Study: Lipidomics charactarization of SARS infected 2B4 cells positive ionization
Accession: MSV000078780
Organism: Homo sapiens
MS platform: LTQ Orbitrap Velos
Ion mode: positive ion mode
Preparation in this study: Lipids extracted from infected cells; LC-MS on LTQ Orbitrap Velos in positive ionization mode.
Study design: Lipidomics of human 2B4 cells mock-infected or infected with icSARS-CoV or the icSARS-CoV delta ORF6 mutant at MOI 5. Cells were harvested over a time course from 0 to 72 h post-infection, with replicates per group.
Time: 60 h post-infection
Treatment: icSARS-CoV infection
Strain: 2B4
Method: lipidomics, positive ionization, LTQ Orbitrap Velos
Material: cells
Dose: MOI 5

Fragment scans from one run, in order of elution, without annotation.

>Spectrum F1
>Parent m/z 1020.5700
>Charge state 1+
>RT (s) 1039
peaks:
1. m/z 493.3195: 20
2. m/z 494.3177: 26
3. m/z 495.2379: 15
4. m/z 550.4350: 29
5. m/z 551.4417: 19
6. m/z 778.4417: 53
7. m/z 779.5076: 100
8. m/z 834.4993: 41
9. m/z 835.4721: 69
10. m/z 1003.5607: 51

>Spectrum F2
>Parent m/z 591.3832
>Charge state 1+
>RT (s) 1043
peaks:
1. m/z 239.1157: 17
2. m/z 296.1567: 51
3. m/z 383.2735: 17
4. m/z 427.2711: 46
5. m/z 440.3115: 88
6. m/z 443.2538: 31
7. m/z 485.3434: 21
8. m/z 515.3240: 44
9. m/z 528.3546: 17
10. m/z 574.3946: 100

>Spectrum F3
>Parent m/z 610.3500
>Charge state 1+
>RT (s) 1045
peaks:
1. m/z 152.9152: 21
2. m/z 165.0386: 10
3. m/z 209.0525: 10
4. m/z 285.0274: 27
5. m/z 291.1738: 28
6. m/z 335.1850: 12
7. m/z 466.1888: 13
8. m/z 467.1703: 100
9. m/z 592.4631: 9
10. m/z 593.3345: 48

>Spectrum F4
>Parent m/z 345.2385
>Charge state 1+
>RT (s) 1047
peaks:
1. m/z 233.0762: 5
2. m/z 245.0981: 100
3. m/z 289.1075: 19
4. m/z 299.1615: 4
5. m/z 309.2627: 3
6. m/z 313.1757: 22
7. m/z 315.1942: 16
8. m/z 317.2310: 4
9. m/z 326.2299: 5
10. m/z 327.1923: 55

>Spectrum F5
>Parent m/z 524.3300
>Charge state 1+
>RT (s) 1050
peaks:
1. m/z 184.0584: 100
2. m/z 185.0258: 14
3. m/z 186.0436: 3
4. m/z 505.3795: 41
5. m/z 506.3644: 18

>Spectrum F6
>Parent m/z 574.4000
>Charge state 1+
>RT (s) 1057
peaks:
1. m/z 165.0193: 8
2. m/z 184.0031: 8
3. m/z 235.0606: 8
4. m/z 249.0644: 14
5. m/z 291.1922: 28
6. m/z 335.2039: 13
7. m/z 417.1803: 20
8. m/z 431.2141: 61
9. m/z 556.4006: 11
10. m/z 557.3597: 100

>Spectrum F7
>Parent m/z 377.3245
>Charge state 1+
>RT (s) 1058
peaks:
1. m/z 71.1048: 5
2. m/z 117.0161: 11
3. m/z 125.0641: 6
4. m/z 175.0639: 13
5. m/z 185.0996: 30
6. m/z 233.0916: 5
7. m/z 243.1554: 100
8. m/z 301.2191: 11
9. m/z 345.1442: 22
10. m/z 359.2299: 6

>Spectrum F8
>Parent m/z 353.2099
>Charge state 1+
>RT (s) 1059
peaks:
1. m/z 227.0495: 6
2. m/z 241.0417: 11
3. m/z 269.1079: 13
4. m/z 283.0921: 8
5. m/z 297.1104: 100
6. m/z 315.1816: 9
7. m/z 317.2332: 5
8. m/z 325.1857: 9
9. m/z 335.2376: 56
10. m/z 336.2451: 19

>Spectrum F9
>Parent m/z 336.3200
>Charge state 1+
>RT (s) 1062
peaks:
1. m/z 107.0504: 4
2. m/z 201.0873: 17
3. m/z 226.1643: 4
4. m/z 240.2073: 5
5. m/z 266.1901: 4
6. m/z 280.1500: 11
7. m/z 281.1184: 26
8. m/z 301.2699: 34
9. m/z 318.2427: 9
10. m/z 319.2810: 100

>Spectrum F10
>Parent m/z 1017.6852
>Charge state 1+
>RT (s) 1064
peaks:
1. m/z 478.3239: 18
2. m/z 496.3244: 96
3. m/z 496.9835: 6
4. m/z 504.3380: 11
5. m/z 510.3836: 8
6. m/z 522.3547: 100
7. m/z 536.3983: 6
8. m/z 625.4712: 40
9. m/z 679.5008: 7
10. m/z 958.6429: 2

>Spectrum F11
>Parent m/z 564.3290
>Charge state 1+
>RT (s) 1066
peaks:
1. m/z 150.9524: 13
2. m/z 165.0241: 4
3. m/z 209.0495: 8
4. m/z 238.9885: 3
5. m/z 283.0544: 10
6. m/z 291.1899: 6
7. m/z 327.0613: 4
8. m/z 335.2199: 5
9. m/z 421.1403: 100
10. m/z 547.2966: 24

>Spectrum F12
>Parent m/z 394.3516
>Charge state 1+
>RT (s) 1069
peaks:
1. m/z 245.1489: 8
2. m/z 334.1992: 8
3. m/z 338.1378: 27
4. m/z 348.3856: 7
5. m/z 350.2897: 9
6. m/z 358.3702: 10
7. m/z 359.3246: 7
8. m/z 366.3202: 15
9. m/z 376.2584: 83
10. m/z 377.2629: 100

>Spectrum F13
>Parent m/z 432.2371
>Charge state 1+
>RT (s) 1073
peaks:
1. m/z 317.2174: 4
2. m/z 320.9167: 5
3. m/z 322.9734: 4
4. m/z 361.2391: 8
5. m/z 376.2331: 6
6. m/z 386.2977: 4
7. m/z 413.4120: 11
8. m/z 414.2291: 21
9. m/z 415.1854: 100
10. m/z 415.9662: 12

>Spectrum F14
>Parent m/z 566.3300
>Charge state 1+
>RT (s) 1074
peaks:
1. m/z 152.9338: 12
2. m/z 165.0245: 3
3. m/z 209.0360: 8
4. m/z 285.0357: 10
5. m/z 291.1699: 5
6. m/z 329.0828: 3
7. m/z 335.2180: 5
8. m/z 422.1645: 7
9. m/z 423.1418: 100
10. m/z 549.3010: 25

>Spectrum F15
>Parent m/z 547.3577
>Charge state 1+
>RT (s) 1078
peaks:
1. m/z 378.2199: 28
2. m/z 383.2534: 30
3. m/z 396.3064: 45
4. m/z 399.2337: 13
5. m/z 413.2601: 18
6. m/z 424.2992: 19
7. m/z 441.3371: 75
8. m/z 471.3266: 100
9. m/z 484.3517: 33
10. m/z 530.3864: 35

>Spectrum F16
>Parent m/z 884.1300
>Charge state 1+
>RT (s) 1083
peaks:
1. m/z 339.9577: 14
2. m/z 510.0574: 100
3. m/z 510.6794: 4
4. m/z 528.0599: 9
5. m/z 867.0223: 10

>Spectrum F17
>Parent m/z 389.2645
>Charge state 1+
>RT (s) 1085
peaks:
1. m/z 129.0571: 20
2. m/z 315.2147: 100
3. m/z 319.1314: 9
4. m/z 333.1282: 10
5. m/z 343.1907: 10

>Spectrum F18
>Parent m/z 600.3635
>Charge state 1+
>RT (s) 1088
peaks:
1. m/z 184.0329: 100
2. m/z 313.2220: 2
3. m/z 554.4315: 2
4. m/z 582.2422: 11
5. m/z 583.4225: 19

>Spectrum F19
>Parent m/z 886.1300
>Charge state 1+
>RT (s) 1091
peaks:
1. m/z 339.9446: 15
2. m/z 340.9633: 4
3. m/z 341.9600: 10
4. m/z 510.0793: 76
5. m/z 511.0874: 27
6. m/z 512.0931: 100
7. m/z 528.0507: 6
8. m/z 530.0881: 8
9. m/z 868.4786: 7
10. m/z 869.1188: 18

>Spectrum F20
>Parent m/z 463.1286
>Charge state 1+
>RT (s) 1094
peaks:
1. m/z 196.9623: 37
2. m/z 381.2227: 20
3. m/z 389.1525: 80
4. m/z 407.2128: 65
5. m/z 417.2672: 42
6. m/z 420.2278: 46
7. m/z 427.2511: 24
8. m/z 431.2654: 33
9. m/z 435.2617: 38
10. m/z 445.2812: 100

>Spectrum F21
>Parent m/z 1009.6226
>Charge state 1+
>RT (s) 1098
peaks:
1. m/z 339.2889: 11
2. m/z 389.2914: 56
3. m/z 480.2876: 16
4. m/z 512.4466: 2
5. m/z 530.3132: 100
6. m/z 991.6179: 2

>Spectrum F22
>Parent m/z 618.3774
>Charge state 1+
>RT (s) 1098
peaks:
1. m/z 433.2661: 6
2. m/z 461.2280: 7
3. m/z 475.3417: 7
4. m/z 531.2679: 32
5. m/z 573.3640: 8
6. m/z 574.3290: 6
7. m/z 583.3935: 8
8. m/z 600.4229: 36
9. m/z 601.4003: 100
10. m/z 609.5898: 6

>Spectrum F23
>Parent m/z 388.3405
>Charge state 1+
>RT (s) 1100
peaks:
1. m/z 129.0479: 100
2. m/z 230.0541: 2
3. m/z 269.1921: 4
4. m/z 315.2142: 20
5. m/z 319.1264: 4
6. m/z 343.2232: 2
7. m/z 352.1991: 2
8. m/z 370.2296: 4
9. m/z 371.1936: 12

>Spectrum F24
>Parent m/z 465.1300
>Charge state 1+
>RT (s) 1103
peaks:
1. m/z 171.1355: 100
2. m/z 172.1260: 60
3. m/z 271.2278: 14
4. m/z 283.1537: 29
5. m/z 391.2188: 33
6. m/z 395.2705: 14
7. m/z 409.2020: 31
8. m/z 419.1728: 11
9. m/z 447.3338: 42
10. m/z 448.3456: 94

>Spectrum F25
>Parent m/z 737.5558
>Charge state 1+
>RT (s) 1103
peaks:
1. m/z 263.2257: 33
2. m/z 639.4697: 18
3. m/z 664.4759: 12
4. m/z 672.5388: 13
5. m/z 677.5546: 21
6. m/z 701.5587: 16
7. m/z 702.4781: 20
8. m/z 707.5207: 14
9. m/z 719.4966: 78
10. m/z 720.4608: 100

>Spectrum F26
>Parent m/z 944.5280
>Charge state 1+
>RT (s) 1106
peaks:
1. m/z 549.2953: 75
2. m/z 684.5739: 43
3. m/z 703.2917: 76
4. m/z 793.4746: 39
5. m/z 833.5172: 74
6. m/z 900.6051: 27
7. m/z 908.5043: 28
8. m/z 909.3757: 21
9. m/z 926.5590: 100
10. m/z 927.6029: 92

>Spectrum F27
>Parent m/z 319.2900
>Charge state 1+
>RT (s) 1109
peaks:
1. m/z 89.0682: 16
2. m/z 109.0689: 4
3. m/z 123.0750: 3
4. m/z 133.0258: 20
5. m/z 151.0460: 100
6. m/z 221.1282: 5
7. m/z 249.0972: 11
8. m/z 257.1757: 23
9. m/z 263.1520: 4
10. m/z 301.2303: 46

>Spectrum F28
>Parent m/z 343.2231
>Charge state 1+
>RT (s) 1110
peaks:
1. m/z 223.0894: 9
2. m/z 240.1962: 12
3. m/z 287.1424: 40
4. m/z 297.1923: 10
5. m/z 307.2416: 22
6. m/z 315.2067: 82
7. m/z 324.2358: 11
8. m/z 325.2085: 100
9. m/z 327.0526: 13
10. m/z 343.2220: 64

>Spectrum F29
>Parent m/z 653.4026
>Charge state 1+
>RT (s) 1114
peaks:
1. m/z 184.1117: 16
2. m/z 335.1781: 30
3. m/z 377.2606: 14
4. m/z 391.2375: 36
5. m/z 597.3009: 71
6. m/z 607.2950: 14
7. m/z 618.3541: 16
8. m/z 635.3165: 100
9. m/z 636.3585: 46
10. m/z 637.2375: 15

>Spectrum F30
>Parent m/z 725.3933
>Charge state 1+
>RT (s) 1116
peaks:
1. m/z 333.3076: 20
2. m/z 339.9327: 18
3. m/z 351.3040: 100
4. m/z 362.2416: 8
5. m/z 364.2435: 23
6. m/z 365.2393: 21
7. m/z 627.5679: 16
8. m/z 666.5962: 14
9. m/z 707.4329: 28
10. m/z 708.3721: 62
